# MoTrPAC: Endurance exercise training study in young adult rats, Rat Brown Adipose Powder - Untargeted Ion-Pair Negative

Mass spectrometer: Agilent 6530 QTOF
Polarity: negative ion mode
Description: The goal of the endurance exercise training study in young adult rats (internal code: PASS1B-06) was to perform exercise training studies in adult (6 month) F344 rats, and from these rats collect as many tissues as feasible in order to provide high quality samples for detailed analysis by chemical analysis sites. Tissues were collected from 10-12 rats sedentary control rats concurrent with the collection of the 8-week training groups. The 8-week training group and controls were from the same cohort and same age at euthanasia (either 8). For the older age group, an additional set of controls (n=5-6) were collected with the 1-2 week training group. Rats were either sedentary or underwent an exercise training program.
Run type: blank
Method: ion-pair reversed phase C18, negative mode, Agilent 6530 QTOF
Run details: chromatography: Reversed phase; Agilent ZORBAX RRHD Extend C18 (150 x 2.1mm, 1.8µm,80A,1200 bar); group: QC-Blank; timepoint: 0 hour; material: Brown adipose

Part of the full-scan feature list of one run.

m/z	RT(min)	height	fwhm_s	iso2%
953.042	13.98	4.8e3	47	-
656.831	13.99	1.3e4	76	-
571.853	14.01	1.4e4	85	-
486.876	14.01	1.2e4	93	-
911.763	14.01	1.2e4	64	-
996.739	14.01	1.1e4	19	-
471.262	14.04	5.4e3	21	-
1038.020	14.04	4.4e3	36	-
130.939	14.13	8.6e3	41	-
471.241	14.16	7.0e3	16	-
316.908	14.18	6.4e3	35	-
826.750	14.19	1.3e4	23	-
996.696	14.19	1.3e4	20	-
1081.669	14.19	1.2e4	19	-
470.240	14.21	1.7e4	19	-
741.778	14.21	1.3e4	32	9
979.981	14.21	9.6e3	40	-
1166.642	14.21	9.1e3	19	-
571.830	14.23	1.5e4	32	-
911.722	14.23	1.3e4	19	-
868.023	14.23	4.2e3	21	-
656.803	14.24	1.4e4	32	-
1037.982	14.24	5.8e3	33	-
952.998	14.24	5.5e3	16	41
1122.968	14.26	5.0e3	32	-
486.856	14.28	1.3e4	33	-
434.268	14.29	5.6e3	7	-
327.183	14.31	1.4e4	34	-
389.294	14.33	5.6e3	35	-
484.255	14.33	4.6e3	23	-
557.297	14.38	5.2e3	13	-
265.137	14.39	3.2e4	5	-
982.952	14.39	2.1e4	35	-
529.332	14.39	7.0e3	5	-
350.112	14.39	3.9e3	4	-
440.143	14.41	4.4e3	6	-
806.988	14.43	1.3e4	9	-
976.951	14.44	7.5e3	12	-
572.288	14.44	5.5e3	29	-
1146.889	14.44	5.3e3	12	-
297.142	14.46	2.3e5	9	5
561.337	14.46	3.3e4	9	9
382.116	14.46	2.7e4	9	8
552.065	14.46	1.9e4	9	10
637.040	14.46	1.9e4	9	9
467.091	14.46	1.8e4	9	10
722.014	14.46	1.5e4	11	9
891.966	14.46	1.0e4	11	-
976.941	14.46	8.8e3	8	-
503.363	14.46	8.4e3	6	-
787.221	14.46	6.3e3	8	22
957.169	14.46	5.8e3	8	-
872.195	14.46	5.6e3	8	-
702.247	14.46	5.0e3	6	-
617.272	14.46	5.0e3	7	-
1042.143	14.46	4.7e3	8	-
1127.122	14.46	4.1e3	6	-
1061.916	14.48	6.3e3	12	-
983.967	14.48	5.7e3	40	-
472.324	14.51	4.3e3	4	-
205.153	14.53	1.9e4	5	-
388.233	14.54	6.2e3	4	-
146.960	14.56	2.0e4	41	-
494.281	14.56	4.6e3	23	-
489.355	14.58	4.2e3	15	-
309.164	14.59	7.4e3	4	-
736.033	14.63	1.6e4	5	-
566.084	14.64	2.7e4	5	-
397.139	14.64	1.3e4	9	-
361.178	14.66	4.2e4	5	-
990.964	14.66	9.1e3	11	-
652.063	14.66	6.0e3	7	-
314.163	14.66	5.9e3	10	-
809.575	14.66	5.1e3	22	-
124.979	14.69	6.6e4	41	-
396.136	14.69	6.6e4	9	-
576.362	14.69	2.7e4	9	-
645.311	14.69	2.2e4	8	-
623.329	14.69	2.0e4	8	15
421.219	14.69	1.7e4	6	-
821.013	14.69	1.4e4	10	-
900.238	14.69	1.3e4	8	-
816.265	14.69	6.8e3	9	-
567.090	14.69	6.4e3	9	-
731.288	14.69	5.2e3	9	-
734.397	14.69	4.0e3	6	-
808.574	14.71	9.8e3	19	-
132.923	14.72	4.0e3	12	-
496.313	14.79	5.9e3	23	-
557.427	14.82	4.9e3	7	-
325.185	14.86	4.7e5	12	-
326.193	14.86	1.7e5	170	-
589.390	14.86	5.1e4	12	-
410.162	14.86	4.7e4	12	-
495.140	14.86	2.8e4	12	8
580.118	14.86	2.6e4	12	11
665.095	14.86	2.2e4	13	10
1013.269	14.86	6.1e3	11	-
407.188	14.86	6.0e3	10	-
1098.246	14.86	4.6e3	10	-
293.179	14.87	2.1e4	5	-
1005.006	14.87	8.2e3	13	-
328.193	14.87	5.9e3	12	-
555.306	14.87	5.5e3	10	-
412.163	14.87	4.2e3	10	-
581.322	14.91	1.2e4	6	-
1089.985	14.91	7.3e3	14	-
1174.963	14.91	5.0e3	15	-
578.348	14.91	4.3e3	5	-
750.073	14.92	1.7e4	12	12
920.028	14.92	1.1e4	12	-
411.165	14.92	9.5e3	12	-
130.944	14.92	8.6e3	37	-
835.050	14.94	1.3e4	13	14
673.358	14.94	9.9e3	9	-
843.313	14.94	9.8e3	9	22
651.376	14.94	9.1e3	9	19
928.291	14.94	8.5e3	9	16
758.336	14.94	7.6e3	10	-
591.393	14.94	5.6e3	12	-
524.279	14.94	5.2e3	5	-
629.322	14.96	8.7e3	5	10
868.521	14.97	5.4e3	3	-
605.321	14.99	5.5e4	5	6
602.347	14.99	2.0e4	5	10
500.279	14.99	1.2e4	5	-
690.299	14.99	1.0e4	5	-
860.253	14.99	7.5e3	5	-
775.277	14.99	5.9e3	6	-
945.231	14.99	5.2e3	5	-
1030.208	14.99	4.4e3	5	-
718.417	15.01	3.6e4	5	14
655.421	15.01	9.2e3	5	13
476.278	15.02	1.3e4	5	-
543.308	15.02	4.8e3	5	-
844.516	15.02	4.2e3	8	25
581.321	15.04	1.7e5	5	6
578.346	15.04	6.4e4	5	8
666.298	15.04	2.8e4	6	9
836.253	15.04	2.2e4	5	9
921.230	15.04	1.6e4	6	10
751.275	15.04	1.5e4	6	12
1006.207	15.04	1.2e4	6	12
1091.186	15.04	9.2e3	7	12
1176.163	15.04	7.0e3	6	11
457.236	15.04	5.7e3	7	-
1100.652	15.04	5.5e3	5	30
1185.630	15.04	4.5e3	4	-
858.533	15.06	4.7e3	5	18
339.200	15.07	9.4e4	13	6
424.177	15.07	1.1e4	12	11
603.405	15.07	9.4e3	13	14
433.236	15.07	5.8e3	7	-
337.205	15.09	6.4e3	6	-
496.231	15.09	5.7e3	6	-
509.155	15.11	6.9e3	12	-
594.132	15.11	6.7e3	13	-
1028.337	15.11	4.4e3	9	27
307.194	15.12	4.0e3	5	-
557.321	15.14	6.8e4	6	6
554.346	15.14	2.6e4	5	-
812.254	15.14	1.2e4	6	-
727.275	15.14	1.1e4	6	-
982.209	15.14	6.5e3	6	-
1067.185	15.14	5.8e3	5	-
573.423	15.14	5.1e3	6	-
642.298	15.16	1.4e4	5	-
897.230	15.16	8.7e3	6	-
1152.165	15.16	4.2e3	6	-
849.065	15.19	5.1e3	12	-
381.232	15.19	5.0e3	6	-
764.087	15.19	4.9e3	13	-
679.110	15.21	6.3e3	13	-
996.741	15.22	1.1e4	13	-
231.943	15.22	5.8e3	13	-
607.336	15.24	1.5e4	5	11
571.854	15.24	1.3e4	22	-
741.809	15.24	1.3e4	20	-
826.786	15.24	1.2e4	14	-
911.763	15.24	1.2e4	14	10
1081.718	15.24	1.0e4	13	8
1166.696	15.24	7.9e3	13	-
604.361	15.24	5.1e3	5	-
544.327	15.26	2.4e4	5	9
656.831	15.26	1.4e4	21	-
583.336	15.26	1.2e4	5	12
481.331	15.26	5.4e3	5	-
580.362	15.26	3.9e3	6	-
528.474	15.27	4.2e3	16	-
452.278	15.29	5.4e3	6	-
1153.165	15.29	4.0e3	10	-
146.966	15.31	5.9e4	16	-
897.231	15.31	2.6e4	9	12
277.217	15.31	7.6e3	6	-
557.321	15.32	4.8e5	6	6
554.346	15.32	2.3e5	6	6
642.298	15.32	5.9e4	7	7
1052.653	15.32	5.1e4	6	18
812.253	15.32	3.8e4	9	9
727.276	15.32	2.8e4	8	9
1137.630	15.32	2.7e4	6	20
227.201	15.32	2.0e4	5	-
982.208	15.32	1.8e4	10	14
636.349	15.32	1.3e4	6	8
639.324	15.32	1.2e4	7	8
1049.676	15.32	5.4e3	4	23
480.309	15.32	5.1e3	6	-
722.534	15.32	4.6e3	4	-
806.501	15.32	4.4e3	7	22
1067.186	15.36	1.4e4	10	15
1152.164	15.36	1.1e4	10	-
321.211	15.39	5.1e3	5	-
478.294	15.41	6.3e3	5	-
668.315	15.42	1.6e4	6	8
583.337	15.44	8.1e4	6	8
580.362	15.44	2.9e4	6	-
838.270	15.44	1.5e4	7	-
923.247	15.44	9.8e3	6	11
1008.225	15.44	9.6e3	6	11
753.292	15.44	9.5e3	6	-
1093.201	15.44	5.8e3	7	15
1178.179	15.46	4.5e3	7	18
253.217	15.47	1.5e4	7	-
241.217	15.54	4.9e3	5	-
599.320	15.54	4.7e3	4	-
303.232	15.59	1.4e4	5	-
316.921	15.59	6.8e3	102	-
473.283	15.61	5.8e4	5	6
541.325	15.61	4.4e3	7	-
279.233	15.67	7.2e4	5	-
361.236	15.67	7.3e3	5	-
364.210	15.67	5.0e3	6	-
241.217	15.67	4.4e3	6	-
231.943	15.74	6.3e3	95	-
543.342	15.77	5.3e3	7	19
953.041	15.79	4.2e3	85	-
401.899	15.84	1.3e4	103	-
741.809	15.89	1.9e4	93	-
656.831	15.89	1.8e4	102	-
1081.719	15.89	1.6e4	79	-
585.352	16.02	3.9e4	7	8
670.330	16.02	7.7e3	7	10
925.263	16.02	5.8e3	7	13
755.307	16.02	5.0e3	7	-
1010.239	16.02	4.8e3	7	11
1095.217	16.02	4.5e3	7	18
582.378	16.04	1.3e4	7	8
840.285	16.04	6.4e3	7	14
340.210	16.07	2.4e4	6	-
511.473	16.07	1.6e4	5	10
533.455	16.07	9.5e3	5	10
437.144	16.07	5.1e3	6	-
422.213	16.07	5.0e3	6	-
419.239	16.07	3.9e3	7	-
255.233	16.09	3.1e5	6	2
337.236	16.09	2.5e4	6	-
281.248	16.20	7.8e4	6	-
996.742	16.20	1.9e4	87	-
366.226	16.20	6.6e3	6	-
363.251	16.22	6.6e3	6	-
1038.019	16.24	5.0e3	81	-
982.992	16.25	5.3e5	3	4
980.016	16.25	2.0e5	3	-
911.764	16.25	1.8e4	80	-
571.854	16.27	1.9e4	101	-
1166.697	16.27	1.4e4	75	-
1122.996	16.27	4.9e3	73	-
868.064	16.27	4.5e3	77	-
486.876	16.34	1.6e4	101	-
826.787	16.35	1.8e4	92	-
470.261	16.44	2.6e4	7	9
978.595	16.52	4.9e4	5	22
915.599	16.52	2.3e4	6	24
269.248	16.55	4.1e3	7	-
417.322	16.74	6.1e3	7	-
544.281	16.77	4.4e3	146	-
124.984	16.80	8.5e4	171	-
763.550	16.87	1.5e4	15	-
764.556	16.90	9.4e4	63	-
283.265	17.05	3.9e5	7	3
365.267	17.05	3.0e4	7	5
368.242	17.05	2.9e4	7	4
567.536	17.05	1.7e4	6	10
951.897	17.05	1.7e4	8	34
589.518	17.05	1.2e4	6	-
450.245	17.05	5.7e3	8	-
447.271	17.05	4.4e3	8	-
985.833	17.07	4.4e3	9	35
1056.822	17.07	4.1e3	7	30
835.546	17.14	1.1e5	15	14
832.571	17.14	5.5e4	15	16
1090.478	17.14	9.2e3	17	22
920.523	17.15	2.0e4	15	-
1005.501	17.15	1.0e4	17	21
1175.455	17.17	6.8e3	17	-
409.311	17.24	7.1e3	6	-
763.580	17.35	9.1e3	12	-
881.634	17.37	7.2e3	33	-
860.551	17.42	4.5e4	17	-
808.599	17.49	9.4e4	31	-
